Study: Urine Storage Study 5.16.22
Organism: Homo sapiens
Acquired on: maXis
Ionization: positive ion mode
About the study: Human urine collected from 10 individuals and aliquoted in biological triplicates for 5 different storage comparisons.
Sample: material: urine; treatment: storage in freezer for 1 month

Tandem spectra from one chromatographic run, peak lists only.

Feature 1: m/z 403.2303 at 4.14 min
331.208 / 999
332.211 / 152
403.232 / 745

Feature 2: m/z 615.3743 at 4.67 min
113.098 / 44
129.092 / 190
141.015 / 49
145.099 / 80
161.131 / 46
173.133 / 37
199.146 / 47
201.165 / 55
213.162 / 46
215.177 / 47
223.154 / 41
229.194 / 38
233.188 / 37
239.182 / 79
241.194 / 74
253.194 / 133
257.188 / 49
349.286 / 98
367.299 / 142
385.311 / 999
386.314 / 333
403.324 / 130
404.322 / 78

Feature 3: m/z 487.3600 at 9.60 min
121.063 / 61
123.043 / 98
181.085 / 66
223.093 / 90
276.976 / 66
277.207 / 54
487.360 / 999

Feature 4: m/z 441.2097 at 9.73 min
123.041 / 621
123.081 / 378
181.084 / 999
193.085 / 399
195.100 / 374
223.091 / 340
237.110 / 500
253.110 / 516
253.140 / 378
263.130 / 327
267.125 / 705
311.151 / 336
369.188 / 327
439.230 / 453

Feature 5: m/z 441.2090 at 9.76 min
121.064 / 528
123.041 / 999
133.084 / 313
137.057 / 629
179.106 / 313
181.084 / 395
193.077 / 392
209.080 / 316
221.114 / 460
237.110 / 546
439.237 / 406

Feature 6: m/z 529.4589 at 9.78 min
121.060 / 47
123.040 / 115
124.048 / 34
133.086 / 79
137.055 / 72
177.085 / 32
179.069 / 45
197.080 / 43
209.079 / 76
211.092 / 42
295.153 / 33
329.151 / 31
527.437 / 99
529.460 / 999

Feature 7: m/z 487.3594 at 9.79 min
137.056 / 58
181.083 / 141
183.065 / 66
197.081 / 82
209.077 / 83
209.119 / 55
233.187 / 62
487.358 / 999

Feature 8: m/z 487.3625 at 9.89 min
80.947 / 54
123.040 / 94
137.058 / 55
211.093 / 55
485.272 / 47
487.361 / 999

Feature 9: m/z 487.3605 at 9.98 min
123.042 / 77
179.067 / 44
181.082 / 40
183.062 / 40
193.085 / 56
197.077 / 47
209.078 / 89
223.094 / 43
269.139 / 41
315.178 / 40
485.298 / 40
487.360 / 999

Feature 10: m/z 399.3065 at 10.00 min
95.086 / 59
114.093 / 91
121.063 / 116
121.102 / 55
123.041 / 95
137.057 / 86
165.092 / 54
179.071 / 51
209.078 / 73
313.166 / 45
399.310 / 999

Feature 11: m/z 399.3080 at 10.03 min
121.066 / 115
165.052 / 74
165.094 / 132
183.061 / 52
193.083 / 52
338.338 / 74
339.138 / 84
399.310 / 999

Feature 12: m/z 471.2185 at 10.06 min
123.039 / 999
137.056 / 570
181.084 / 599
197.078 / 464
221.115 / 511
237.108 / 740
267.121 / 570
309.130 / 470
341.159 / 458
469.237 / 546

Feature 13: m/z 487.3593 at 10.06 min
123.042 / 52
195.097 / 49
197.076 / 78
209.078 / 99
279.160 / 50
485.391 / 52
487.359 / 999

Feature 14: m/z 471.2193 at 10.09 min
123.038 / 999
163.076 / 373
181.084 / 522
193.083 / 348
195.104 / 386
197.076 / 663
209.077 / 713
223.092 / 344
237.108 / 469
469.245 / 315

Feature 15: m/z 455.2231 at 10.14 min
123.040 / 564
125.059 / 344
149.094 / 334
181.084 / 613
193.084 / 402
195.099 / 451
197.073 / 386
209.079 / 999
223.091 / 564
267.122 / 629
295.152 / 276

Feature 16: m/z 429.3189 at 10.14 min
123.042 / 71
197.079 / 54
209.079 / 74
237.110 / 58
255.120 / 70
427.222 / 49
427.304 / 60
429.318 / 999

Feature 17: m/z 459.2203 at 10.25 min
123.039 / 94
123.081 / 78
137.058 / 84
138.064 / 57
139.079 / 45
181.083 / 51
197.081 / 64
213.052 / 45
251.127 / 52
255.115 / 82
457.229 / 55
457.349 / 999

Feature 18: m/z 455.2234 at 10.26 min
89.061 / 537
123.044 / 999
123.083 / 457
165.050 / 712
181.082 / 569
193.086 / 819
207.098 / 484
209.077 / 866
237.110 / 531
239.087 / 516
251.128 / 744
255.124 / 760
267.121 / 558
453.223 / 457

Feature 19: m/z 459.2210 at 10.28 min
123.041 / 124
137.058 / 87
179.105 / 46
181.082 / 51
193.081 / 53
197.082 / 92
237.111 / 71
239.125 / 56
253.102 / 58
255.125 / 83
269.136 / 77
457.351 / 999
459.223 / 52

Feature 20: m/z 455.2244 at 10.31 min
123.040 / 378
125.019 / 360
137.055 / 455
179.103 / 327
181.084 / 713
194.085 / 287
209.075 / 521
235.135 / 334
237.110 / 658
249.109 / 345
255.120 / 298
295.147 / 375
453.204 / 999

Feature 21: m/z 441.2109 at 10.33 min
123.041 / 325
123.115 / 291
133.086 / 257
137.057 / 562
177.088 / 234
177.113 / 225
179.065 / 325
181.084 / 271
182.094 / 228
197.081 / 354
223.093 / 223
233.193 / 231
237.111 / 294
438.240 / 303
439.233 / 999
441.212 / 260

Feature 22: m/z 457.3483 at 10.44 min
123.042 / 151
123.081 / 96
137.058 / 70
181.082 / 124
197.079 / 137
209.077 / 162
211.093 / 50
237.110 / 114
251.127 / 49
255.114 / 53
267.120 / 122
269.134 / 66
457.350 / 999

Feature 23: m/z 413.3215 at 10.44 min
123.040 / 151
179.105 / 54
193.082 / 95
209.077 / 115
223.096 / 70
281.100 / 51
413.325 / 999

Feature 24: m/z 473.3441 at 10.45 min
121.063 / 57
123.040 / 110
137.056 / 146
179.103 / 85
181.085 / 73
182.089 / 68
195.100 / 72
197.078 / 92
211.090 / 92
223.096 / 63
251.097 / 60
267.123 / 63
271.115 / 61
283.117 / 54
471.337 / 68
473.345 / 999

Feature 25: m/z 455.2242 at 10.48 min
121.065 / 389
123.040 / 999
137.057 / 398
151.149 / 500
163.073 / 375
179.102 / 361
193.086 / 541
193.122 / 365
197.077 / 495
209.077 / 721
211.092 / 384
223.092 / 680
235.130 / 490
237.111 / 472
267.082 / 518
267.120 / 522
323.147 / 476

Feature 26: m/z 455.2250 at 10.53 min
89.059 / 460
97.064 / 402
109.102 / 470
123.042 / 830
137.057 / 513
179.067 / 407
179.106 / 999
194.085 / 576
197.083 / 650
209.081 / 735
233.114 / 470
235.129 / 507
237.101 / 465
255.118 / 529
265.106 / 629
267.122 / 708
283.120 / 412
309.170 / 433
323.144 / 565
453.215 / 518
455.229 / 449

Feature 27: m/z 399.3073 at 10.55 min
107.086 / 49
121.065 / 167
123.041 / 92
137.058 / 43
165.090 / 49
169.084 / 39
209.078 / 81
211.097 / 36
227.121 / 34
237.113 / 34
271.154 / 40
399.310 / 999

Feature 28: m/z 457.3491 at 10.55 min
114.065 / 47
121.061 / 61
123.041 / 150
179.102 / 96
193.083 / 95
195.100 / 81
197.079 / 155
205.124 / 47
209.079 / 129
237.112 / 100
255.120 / 60
261.131 / 47
267.123 / 106
295.143 / 63
457.350 / 999

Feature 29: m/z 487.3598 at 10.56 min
123.040 / 35
133.087 / 35
179.102 / 35
181.084 / 59
197.077 / 51
209.066 / 34
237.106 / 35
485.341 / 39
487.362 / 999

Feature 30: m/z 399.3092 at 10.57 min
111.083 / 51
121.065 / 66
123.040 / 69
147.084 / 49
165.089 / 121
195.098 / 49
209.076 / 110
211.096 / 82
267.125 / 110
271.157 / 67
399.308 / 999

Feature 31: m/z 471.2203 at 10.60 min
97.067 / 617
123.043 / 999
163.076 / 535
179.068 / 582
193.083 / 887
195.098 / 594
208.108 / 505
209.079 / 787
209.114 / 452
225.104 / 552
237.109 / 605
251.129 / 470
253.109 / 500
267.119 / 576
281.098 / 488
281.142 / 447
469.247 / 928

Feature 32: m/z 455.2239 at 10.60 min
109.101 / 418
121.064 / 522
123.042 / 911
124.046 / 945
137.057 / 531
165.054 / 347
181.085 / 397
191.070 / 568
193.085 / 355
197.080 / 339
209.080 / 999
235.135 / 397
237.110 / 389
239.088 / 397
251.125 / 468
267.118 / 451
323.154 / 368
452.297 / 326
453.213 / 430

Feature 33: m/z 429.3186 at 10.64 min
137.058 / 77
165.090 / 57
181.083 / 122
195.099 / 67
197.076 / 64
209.079 / 116
427.305 / 55
429.320 / 999

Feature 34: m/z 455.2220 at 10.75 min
125.022 / 391
133.085 / 354
137.054 / 346
163.073 / 387
165.051 / 445
179.068 / 341
181.081 / 999
193.081 / 366
195.098 / 366
207.099 / 354
209.079 / 974
235.127 / 387
237.109 / 445
255.122 / 350
295.149 / 320

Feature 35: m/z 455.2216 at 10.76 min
123.042 / 944
153.089 / 431
179.067 / 495
181.083 / 350
197.076 / 463
209.079 / 999
223.089 / 363
239.140 / 377
325.159 / 354
453.204 / 627
453.235 / 463
455.225 / 377

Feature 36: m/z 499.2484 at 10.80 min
123.040 / 999
139.076 / 284
177.087 / 284
179.067 / 323
181.090 / 344
193.084 / 561
209.080 / 284
221.112 / 260
223.094 / 284
237.113 / 721
255.082 / 302
255.116 / 347
283.112 / 380
293.172 / 408
295.151 / 350
309.168 / 278

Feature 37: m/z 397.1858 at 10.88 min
121.062 / 481
131.156 / 488
177.090 / 311
207.097 / 474
209.077 / 999
223.093 / 292
237.107 / 870
265.103 / 340
267.119 / 370
279.118 / 296
395.204 / 307

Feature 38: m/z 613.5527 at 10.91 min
89.060 / 37
123.040 / 55
133.086 / 35
137.056 / 121
177.089 / 35
181.083 / 92
197.075 / 42
209.076 / 65
211.091 / 47
221.115 / 34
237.112 / 62
253.104 / 34
265.102 / 52
267.122 / 37
279.156 / 39
295.150 / 46
323.149 / 34
341.157 / 33
365.196 / 40
415.256 / 33
611.522 / 254
613.550 / 999

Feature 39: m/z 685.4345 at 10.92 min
685.434 / 999

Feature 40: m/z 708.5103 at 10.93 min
123.042 / 48
181.081 / 42
439.199 / 152
440.202 / 46
495.263 / 884
496.271 / 276
497.278 / 57
551.327 / 999
552.331 / 390
553.337 / 34
607.390 / 911
608.395 / 476
609.395 / 89
663.451 / 803
664.454 / 265
665.461 / 53
708.508 / 214
